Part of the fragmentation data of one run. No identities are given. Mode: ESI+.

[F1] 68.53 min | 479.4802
m/e, Abund
387.4402, 6
405.4816, 20
407.4591, 9
419.3253, 4
421.3004, 6
425.4769, 100
443.5140, 4
461.4652, 25
462.4420, 8

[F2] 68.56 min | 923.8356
m/e, Abund
370.6608, 6
466.4340, 6
468.5732, 6
493.5617, 7
496.6046, 7
522.5858, 8
523.6082, 9
538.6725, 10
552.7017, 53
553.7333, 100
554.7745, 25
579.6185, 10
595.6611, 6
621.7039, 7
622.7183, 7
636.6076, 7
639.6651, 8
641.5418, 35
642.5260, 9
643.5510, 10
650.6890, 10
664.8314, 7
678.7399, 7
738.8721, 6
782.6635, 6
835.8610, 18
838.8537, 26
849.8837, 6
862.7746, 7
863.7821, 21
864.7676, 33
865.7570, 26
891.8771, 7
904.9611, 22
905.9953, 100
906.9498, 33

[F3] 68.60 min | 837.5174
m/e, Abund
340.0500, 16
445.5298, 57
463.5300, 100
778.7471, 11
820.2983, 15

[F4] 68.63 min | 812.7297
m/e, Abund
95.0851, 5
109.1008, 5
120.9659, 17
124.9998, 6
146.9816, 9
179.0344, 4
184.0730, 100
207.9979, 46
339.2895, 5
605.5515, 7

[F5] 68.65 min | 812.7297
m/e, Abund
474.4742, 7
537.6272, 100
539.6523, 11
553.5986, 5
627.6504, 15
725.7669, 4
752.7302, 5
753.7374, 8
794.1089, 5
795.0851, 15
795.8168, 24

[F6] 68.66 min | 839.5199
m/e, Abund
340.1117, 17
341.1209, 7
341.9748, 19
445.5255, 61
463.5653, 100
464.5550, 66
465.5710, 96
563.6663, 15
564.6700, 36
566.6809, 4
654.6606, 7
656.7857, 5
754.6276, 6
762.5179, 13
778.7682, 4
779.7308, 47
780.7338, 61
792.6403, 16
795.6983, 9
796.8445, 9
820.2764, 5
821.1222, 9
822.0942, 25
822.7963, 31

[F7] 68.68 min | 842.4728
m/e, Abund
184.0509, 5
287.2490, 6
295.3072, 5
313.3181, 11
392.3952, 12
420.4282, 4
451.5198, 5
495.5737, 54
521.5977, 59
523.5900, 5
543.5657, 5
569.5695, 24
571.6259, 8
597.6296, 42
625.6630, 31
807.8638, 6
825.1204, 11
825.8554, 100

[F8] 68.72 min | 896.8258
m/e, Abund
146.9818, 11
184.0730, 100
185.0770, 5
207.9979, 20
479.4816, 4
598.4893, 5
599.4933, 4
689.6403, 5
691.6490, 5
713.6299, 6

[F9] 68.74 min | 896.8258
m/e, Abund
441.4275, 8
455.3831, 29
465.5296, 11
469.3203, 7
479.5168, 38
483.4085, 16
507.5811, 9
551.6549, 7
569.5702, 20
597.6874, 8
598.5939, 16
599.5901, 30
601.6197, 15
615.5638, 12
620.7438, 13
621.6490, 20
641.5860, 14
643.5555, 14
651.7183, 8
669.6104, 10
689.6927, 7
693.7521, 12
711.7767, 13
713.8047, 8
735.7441, 11
749.7902, 16
763.9034, 11
777.7988, 8
811.5847, 17
819.8533, 8
836.8281, 15
837.7362, 55
838.8290, 14
861.9064, 12
878.9805, 31
879.8591, 100

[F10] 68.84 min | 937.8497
m/e, Abund
452.5396, 5
536.8354, 5
552.8365, 4
579.6454, 7
594.7056, 4
608.7103, 5
653.8179, 6
655.6584, 6
664.8348, 5
678.8258, 5
706.5888, 5
748.9294, 7
852.8083, 100
877.9105, 14
878.8594, 9
879.9057, 28
880.8861, 5
902.1756, 5
919.2399, 16
920.0585, 44
920.8802, 23
928.9777, 5

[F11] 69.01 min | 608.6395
m/e, Abund
284.2598, 12
285.2732, 13
296.3149, 7
300.3532, 18
328.3991, 9
340.4014, 11
341.4235, 15
352.4305, 7
370.4511, 16
548.6887, 5
551.4720, 6
552.4527, 35
590.8298, 58
591.7134, 100

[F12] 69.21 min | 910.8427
m/e, Abund
184.0731, 100
185.0769, 19
186.0769, 6
283.0186, 5
479.4783, 7
507.5124, 4
793.6038, 4

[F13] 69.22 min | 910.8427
m/e, Abund
441.3642, 16
451.4440, 11
469.4036, 19
479.5293, 27
493.5948, 9
497.5120, 8
507.6844, 21
554.5126, 7
555.5811, 8
579.5880, 9
580.5082, 27
581.5411, 30
582.6080, 8
583.5903, 11
609.5629, 10
610.6525, 6
633.6711, 19
634.6622, 73
635.6613, 100
693.6676, 11
721.7013, 8
735.7678, 18
749.6680, 9
763.6199, 7
777.8696, 8
791.7621, 6
805.8391, 7
825.7872, 9
833.8578, 7
850.8218, 12
851.7646, 6
852.8153, 20
863.7987, 6
891.8634, 6
893.0249, 38
893.9284, 52

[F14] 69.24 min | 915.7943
m/e, Abund
897.9255, 100

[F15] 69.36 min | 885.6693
m/e, Abund
184.0734, 4
272.1021, 1
885.6732, 100

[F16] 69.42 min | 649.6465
m/e, Abund
127.0647, 14
141.0583, 22
151.0947, 11
155.1113, 29
169.0860, 35
183.1385, 39
197.1204, 36
211.1693, 39
221.2366, 15
225.2763, 34
239.2055, 61
253.2416, 32
257.2241, 13
267.2870, 26
281.2244, 29
293.3214, 11
295.3483, 11
297.2726, 52
323.3829, 13
337.2810, 53
339.2953, 26
351.4075, 42
367.3069, 12
369.3899, 19
375.4489, 94
379.4423, 50
393.4134, 100
407.4600, 65
425.4432, 15
575.5095, 11
589.6885, 10
593.5469, 16
607.6830, 17
630.9601, 11
631.7013, 58
632.6893, 11

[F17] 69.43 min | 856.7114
m/e, Abund
183.9518, 100
535.4876, 7
537.5405, 15
583.5443, 7
597.5550, 4
611.6630, 5
821.8565, 6
838.8757, 6
839.7797, 14

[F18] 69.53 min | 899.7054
m/e, Abund
95.0851, 2
184.0730, 43
185.0767, 4
321.2392, 2
351.2289, 6
549.4866, 14
571.4683, 12
595.4704, 2
617.4528, 4
621.4869, 4
623.5020, 4
643.4664, 11
645.4844, 11
671.4990, 4
899.7017, 100

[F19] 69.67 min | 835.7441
m/e, Abund
313.3863, 20
474.5645, 10
505.5464, 7
523.5800, 20
525.6530, 10
533.6845, 20
535.6566, 13
536.6838, 18
538.6688, 10
541.7661, 11
548.5871, 11
549.6631, 9
550.6585, 9
551.6649, 26
561.6967, 14
562.6635, 21
563.6913, 15
564.6933, 21
569.7399, 13
575.8818, 8
578.7646, 11
579.6385, 12
580.5675, 9
589.6107, 16
607.7708, 10
711.7897, 17
723.8300, 10
748.6984, 20
775.4514, 10
776.7235, 62
777.9181, 8
779.7711, 100
800.9486, 18
807.9328, 10
817.7837, 74
818.9842, 44

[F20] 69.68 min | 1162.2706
m/e, Abund
296.3313, 7
297.3345, 6
324.3623, 6
325.3660, 7
563.6324, 7
564.6353, 5
580.6389, 42
581.6426, 100
582.6456, 72
583.6483, 14

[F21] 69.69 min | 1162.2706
m/e, Abund
581.2225, 100
581.9522, 97
582.6841, 60

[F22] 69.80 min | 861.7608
m/e, Abund
184.0729, 100
185.0767, 14
186.0775, 9
318.3455, 4
661.0167, 5

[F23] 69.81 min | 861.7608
m/e, Abund
183.9931, 11
313.2773, 11
505.5765, 7
523.6130, 16
537.6499, 11
539.3019, 8
549.6223, 20
551.5339, 15
561.7203, 7
562.5867, 8
563.6312, 15
564.6921, 16
565.6625, 7
576.7534, 10
577.6710, 14
578.6927, 14
579.6557, 12
580.7648, 13
587.6362, 9
588.7725, 14
590.6437, 9
591.7883, 7
604.8259, 15
605.7000, 16
606.6639, 8
662.7760, 7
675.8644, 7
676.7447, 15
737.7677, 7
801.8101, 13
802.8784, 6
825.9139, 13
826.9868, 11
843.2388, 19
844.0474, 47
844.8507, 100

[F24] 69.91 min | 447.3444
m/e, Abund
85.0538, 25
99.0496, 20
141.0470, 81
148.9394, 7
289.0660, 100
307.1816, 37
429.4011, 6

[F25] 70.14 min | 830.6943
m/e, Abund
184.0020, 100
573.5804, 9
574.6049, 10
689.7801, 13
811.9167, 5
812.9079, 14

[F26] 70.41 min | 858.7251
m/e, Abund
184.0278, 100
185.0261, 4
576.6861, 5
839.9575, 6
840.9455, 9

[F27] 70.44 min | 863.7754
m/e, Abund
95.0850, 70
96.0900, 32
109.0440, 35
240.2407, 35
287.7886, 32
313.2502, 100
332.1260, 36
533.4683, 58
551.4863, 64
565.5052, 41
566.6376, 36
577.5040, 40
604.5270, 52
629.5640, 39
693.3281, 36
739.8314, 39
787.5091, 37

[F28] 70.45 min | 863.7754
m/e, Abund
313.3339, 20
367.3277, 8
515.6061, 9
525.4985, 11
533.5865, 32
539.6816, 9
551.4534, 71
552.5978, 27
553.6070, 24
554.6733, 14
562.6557, 17
563.6503, 20
564.5658, 32
565.6140, 25
566.5906, 14
569.4672, 21
575.5096, 11
576.5444, 11
577.6071, 26
578.5858, 31
579.7214, 14
588.5831, 16
589.5734, 36
590.6761, 39
591.6251, 27
592.6650, 18
604.6432, 20
606.6325, 9
607.6411, 14
617.6373, 13
618.7300, 11
807.8905, 9
828.8046, 17
845.0420, 13
846.0333, 53
846.8864, 100

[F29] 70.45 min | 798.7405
m/e, Abund
497.6070, 8
523.6059, 30
524.6198, 95
525.5774, 100
551.6266, 15
552.6240, 52
553.6187, 60

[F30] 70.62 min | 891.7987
m/e, Abund
534.6190, 17
549.6436, 65
551.6583, 23
552.6539, 38
553.6550, 21
559.6074, 14
561.6492, 17
562.6523, 14
575.6962, 30
577.7296, 37
578.6687, 20
579.6827, 16
585.6092, 21
589.7175, 11
591.7203, 14
597.6449, 15
599.7026, 14
603.7300, 13
607.7650, 16
608.6801, 18
609.6743, 27
611.7372, 13
613.7562, 14
621.6613, 18
623.7657, 20
635.7338, 59
649.7371, 14
817.7603, 11
831.7918, 58
833.0413, 19
835.8478, 23
855.9726, 31
857.0112, 14
873.0601, 26
873.9861, 100
874.8956, 45

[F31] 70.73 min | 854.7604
m/e, Abund
550.6472, 5
551.5927, 5
570.6378, 10
571.5961, 29
572.6140, 63
573.6260, 46
574.6058, 22
575.6331, 17
576.6194, 9
577.6165, 9
578.7230, 5
579.7894, 4
597.6186, 41
598.6198, 100
599.6262, 88
600.6356, 56
601.6580, 34
625.6274, 6
626.7454, 18
627.7481, 8
796.5913, 14
838.0896, 16
838.8685, 20

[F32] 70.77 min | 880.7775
m/e, Abund
551.5553, 6
574.6354, 5
575.6112, 5
576.6503, 7
577.6766, 4
579.7276, 4
596.6211, 6
597.6432, 48
598.6271, 100
599.6132, 54
600.6342, 52
601.6356, 17
602.6432, 5
623.6496, 28
624.6578, 70
625.6422, 39
626.6500, 27
627.6444, 10
821.8088, 4
822.7988, 15
863.9443, 5

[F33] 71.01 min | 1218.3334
m/e, Abund
609.0165, 54
609.8577, 100
610.6863, 42

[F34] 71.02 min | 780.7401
m/e, Abund
95.0852, 24
108.1358, 22
113.0053, 23
130.1310, 22
182.0853, 24
184.0728, 100
389.3063, 38
420.3289, 26
534.8151, 24

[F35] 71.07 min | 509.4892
m/e, Abund
99.0477, 15
109.0298, 11
111.0625, 6
113.0694, 16
123.0199, 7
127.0457, 21
136.9927, 8
141.1287, 18
155.1698, 27
165.1581, 4
169.1341, 13
183.2035, 7
207.0000, 5
211.1500, 16
225.2845, 32
226.2186, 5
229.2487, 4
263.2574, 23
269.3219, 27
281.2499, 59
434.6867, 5
449.1871, 7
451.1284, 94
452.0182, 11
453.4469, 4
454.5420, 17
455.5259, 8
473.4198, 7
491.1872, 100
492.4128, 14

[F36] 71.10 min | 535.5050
m/e, Abund
99.0354, 14
113.1313, 12
120.9997, 18
123.0460, 29
127.1439, 13
135.0825, 24
137.0601, 22
141.1592, 25
149.1274, 27
151.1257, 12
155.1325, 29
163.1629, 12
165.1657, 15
169.1658, 17
177.1331, 14
197.2287, 9
205.1547, 23
219.2363, 21
223.2791, 11
225.2501, 30
233.2950, 11
251.2908, 13
261.2675, 19
269.2771, 12
279.2954, 18
281.2348, 81
289.3304, 50
295.2602, 36
299.3404, 10
307.3314, 100
461.5229, 43
477.3812, 10
479.5257, 10
499.5956, 12
517.5565, 70
518.6072, 14

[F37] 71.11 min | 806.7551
m/e, Abund
184.0730, 100
185.0766, 14
186.0779, 4
267.2682, 19
268.2711, 12

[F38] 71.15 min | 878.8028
m/e, Abund
577.7261, 33
578.6875, 100
579.6037, 84
603.6744, 12
604.6799, 40
605.6396, 42
860.8859, 4
861.8887, 24

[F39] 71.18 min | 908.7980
m/e, Abund
561.6445, 8
603.7257, 7
604.6711, 6
623.6792, 4
625.6467, 100
626.6268, 54
650.6742, 7
651.6669, 10
891.9012, 20

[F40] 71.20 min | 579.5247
m/e, Abund
121.1412, 6
135.1337, 14
136.1436, 6
137.1402, 11
149.1522, 10
150.1792, 5
151.1507, 11
163.1704, 6
165.1602, 8
166.1667, 4
221.2398, 7
222.2518, 5
239.2549, 56
240.2254, 36
247.2658, 23
248.2437, 19
265.2632, 100
266.2370, 92
267.2273, 14
313.3026, 12
314.2957, 14
321.2941, 16
322.2950, 20
504.5621, 17
577.8427, 30

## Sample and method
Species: Homo sapiens
Acquired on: LTQ Orbitrap Velos
Study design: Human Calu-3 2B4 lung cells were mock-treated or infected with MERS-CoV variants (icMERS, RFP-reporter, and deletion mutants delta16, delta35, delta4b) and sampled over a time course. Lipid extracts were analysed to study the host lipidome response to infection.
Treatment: MERS-CoV delta35 mutant infection
Method: lipidomics, positive mode
Time: 7 hours
Material: Calu-3 2B4 cells
Project: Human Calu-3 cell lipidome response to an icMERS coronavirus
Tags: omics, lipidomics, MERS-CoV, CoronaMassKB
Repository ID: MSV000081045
